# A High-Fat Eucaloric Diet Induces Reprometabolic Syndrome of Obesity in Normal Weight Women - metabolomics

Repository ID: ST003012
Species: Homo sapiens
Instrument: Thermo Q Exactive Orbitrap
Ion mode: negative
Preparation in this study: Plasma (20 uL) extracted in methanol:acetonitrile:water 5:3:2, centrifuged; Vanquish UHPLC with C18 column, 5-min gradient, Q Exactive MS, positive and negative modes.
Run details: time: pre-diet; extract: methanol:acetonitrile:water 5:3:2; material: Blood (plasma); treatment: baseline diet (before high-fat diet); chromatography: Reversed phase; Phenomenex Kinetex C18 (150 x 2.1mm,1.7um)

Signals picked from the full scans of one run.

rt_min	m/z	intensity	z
1.46	302.969	2.6e5	1
1.46	436.928	1.1e5	-
1.46	370.957	9.9e4	-
1.46	476.921	4.9e4	-
1.46	229.019	4.8e4	-
1.46	530.894	2.5e4	-
1.46	610.881	2.5e4	-
1.46	542.893	2.4e4	-
1.46	424.929	2.4e4	-
1.46	356.889	1.9e4	-
1.46	233.969	1.5e4	-
1.47	504.916	7.3e4	-
1.47	490.937	3.9e4	-
1.47	198.931	2.7e4	-
1.47	143.991	2.0e4	-
1.47	316.985	3.4e5	1
1.47	234.981	2.4e5	-
1.47	368.941	1.9e5	-
1.47	382.957	1.8e5	-
1.47	450.944	1.4e5	-
1.47	384.972	1.3e5	-
1.47	314.969	1.2e5	-
1.47	316.948	1.2e5	-
1.47	518.932	1.1e5	-
1.47	246.981	1.1e5	-
1.47	113.988	1.1e5	-
1.47	398.952	9.7e4	-
1.47	480.955	8.7e4	-
1.47	586.919	8.1e4	-
1.47	328.985	7.3e4	-
1.47	258.987	7.0e4	-
1.47	452.960	6.0e4	-
1.47	466.939	5.3e4	-
1.47	438.945	5.0e4	-
1.47	572.904	5.0e4	-
1.47	558.924	4.9e4	-
1.47	422.949	4.6e4	-
1.47	171.002	4.6e4	-
1.47	114.989	4.5e4	-
1.47	354.962	4.2e4	-
1.47	504.952	3.8e4	-
1.47	548.942	3.8e4	-
1.47	640.891	3.4e4	-
1.47	312.959	3.3e4	-
1.47	626.911	3.1e4	-
1.47	384.936	3.1e4	-
1.47	544.909	2.9e4	-
1.47	612.896	2.9e4	-
1.47	722.895	2.6e4	-
1.47	624.896	2.6e4	-
1.47	616.930	2.4e4	-
1.47	640.928	2.2e4	-
1.47	199.069	2.2e4	-
1.47	394.962	1.9e4	-
1.47	286.974	1.9e4	-
1.48	180.972	2.9e5	-
1.48	248.961	2.8e5	-
1.48	398.988	1.8e5	1
1.48	396.972	1.6e5	-
1.48	464.960	1.4e5	-
1.48	532.947	1.3e5	-
1.48	668.923	5.2e4	-
1.48	654.907	3.8e4	-
1.48	436.965	2.7e4	-
1.48	736.910	2.6e4	-
1.48	572.939	2.4e4	-
1.48	548.979	1.9e4	-
1.48	518.968	1.6e4	-
1.48	154.996	1.6e4	-
1.49	166.993	3.5e5	-
1.49	600.935	7.6e4	-
1.49	466.976	6.5e4	-
1.49	750.926	3.5e4	-
1.49	726.965	2.3e4	-
1.49	706.899	1.5e4	-
1.49	331.000	3.8e5	1
1.49	248.997	3.0e5	1
1.49	330.964	2.6e5	1
1.49	413.004	1.6e5	-
1.49	412.967	1.6e5	-
1.49	494.970	1.4e5	1
1.49	546.963	1.1e5	1
1.49	576.973	1.1e5	-
1.49	478.975	1.1e5	-
1.49	614.950	8.3e4	-
1.49	480.991	7.6e4	-
1.49	562.958	5.9e4	-
1.49	682.938	5.5e4	-
1.49	326.975	3.9e4	-
1.49	764.941	3.6e4	-
1.49	562.994	2.8e4	-
1.49	158.006	2.7e4	-
1.49	133.051	2.2e4	-
1.49	462.950	2.2e4	-
1.49	818.913	2.0e4	-
1.49	131.035	1.9e4	-
1.49	142.025	1.8e4	-
1.50	141.010	2.2e5	-
1.50	126.995	1.2e5	-
1.50	495.007	8.2e4	-
1.50	116.971	6.3e4	-
1.50	644.962	5.8e4	-
1.50	408.978	3.5e4	-
1.50	630.946	3.2e4	-
1.50	586.956	2.6e4	-
1.50	277.988	2.2e4	-
1.50	561.982	1.6e4	-
1.50	832.929	1.9e4	-
1.51	628.966	8.2e4	-
1.51	778.957	5.0e4	-
1.51	118.968	2.6e4	-
1.51	668.958	1.9e4	-
1.51	172.022	1.8e4	-
1.52	410.988	1.1e5	-
1.52	642.982	9.7e4	-
1.52	658.978	9.6e4	-
1.52	710.970	7.3e4	-
1.52	696.954	7.1e4	-
1.52	427.987	4.0e4	-
1.52	476.965	3.4e4	-
1.52	846.945	2.8e4	-
1.52	480.935	1.6e4	-
1.52	112.014	1.5e4	-
1.53	740.983	4.4e4	-
1.53	654.987	2.8e4	-
1.53	115.050	4.1e5	-
1.53	185.017	7.4e4	-
1.53	490.981	5.2e4	-
1.53	211.008	3.6e4	-
1.53	422.994	3.6e4	-
1.53	126.993	3.4e4	-
1.53	158.938	2.9e4	-
1.53	681.989	2.5e4	-
1.53	151.012	2.4e4	-
1.53	558.968	2.4e4	-
1.53	928.947	2.1e4	-
1.54	687.008	4.1e5	1
1.54	263.013	3.9e5	-
1.54	345.016	3.9e5	1
1.54	508.986	3.6e5	1
1.54	590.989	2.8e5	1
1.54	672.993	2.1e5	1
1.54	427.019	1.6e5	1
1.54	769.011	1.5e5	1
1.54	560.979	1.3e5	-
1.54	492.991	1.0e5	-
1.54	754.997	9.2e4	1
1.54	509.022	8.7e4	-
1.54	574.994	8.7e4	-
1.54	724.986	8.0e4	-
1.54	851.014	7.3e4	-
1.54	797.043	7.0e4	-
1.54	656.998	6.6e4	-
1.54	792.973	6.5e4	-
1.54	504.997	6.5e4	-
1.54	865.030	5.6e4	-
1.54	874.975	5.5e4	-
1.54	739.001	5.3e4	-
1.54	860.960	5.1e4	-
1.54	836.999	5.0e4	-
1.54	305.005	4.2e4	-
1.54	577.010	3.9e4	-
1.54	68.781	3.3e4	-
1.54	572.984	3.2e4	-
1.54	587.000	3.2e4	-
1.54	821.004	3.1e4	-
1.54	933.017	3.1e4	-
1.54	67.224	2.6e4	-
1.54	659.980	2.4e4	-
1.54	919.001	2.2e4	-
1.54	414.007	2.2e4	-
1.54	682.973	2.1e4	-
1.54	956.978	2.1e4	-
1.54	756.953	2.0e4	-
1.54	93.027	2.0e4	-
1.54	428.941	2.0e4	-
1.54	173.006	1.9e4	-
1.55	701.024	3.9e5	1
1.55	86.023	3.6e5	-
1.55	374.015	3.2e5	-
1.55	715.040	2.4e5	1
1.55	783.027	1.2e5	1
1.55	806.989	4.5e4	-
1.55	292.003	4.1e4	-
1.55	888.991	3.7e4	-
1.55	689.972	3.4e4	-
1.55	306.019	2.8e4	-
1.55	70.338	2.2e4	-
1.55	156.066	2.1e4	-
1.55	942.962	2.0e4	-
1.55	903.006	1.9e4	-
1.57	100.998	2.3e5	-
1.57	144.023	2.3e4	-
1.58	784.985	8.8e4	-
1.58	113.992	8.0e4	-
1.58	813.016	4.6e4	-
1.58	740.958	3.9e4	-
1.58	726.942	3.5e4	-
1.58	162.066	2.1e4	-
1.58	879.046	2.0e4	-
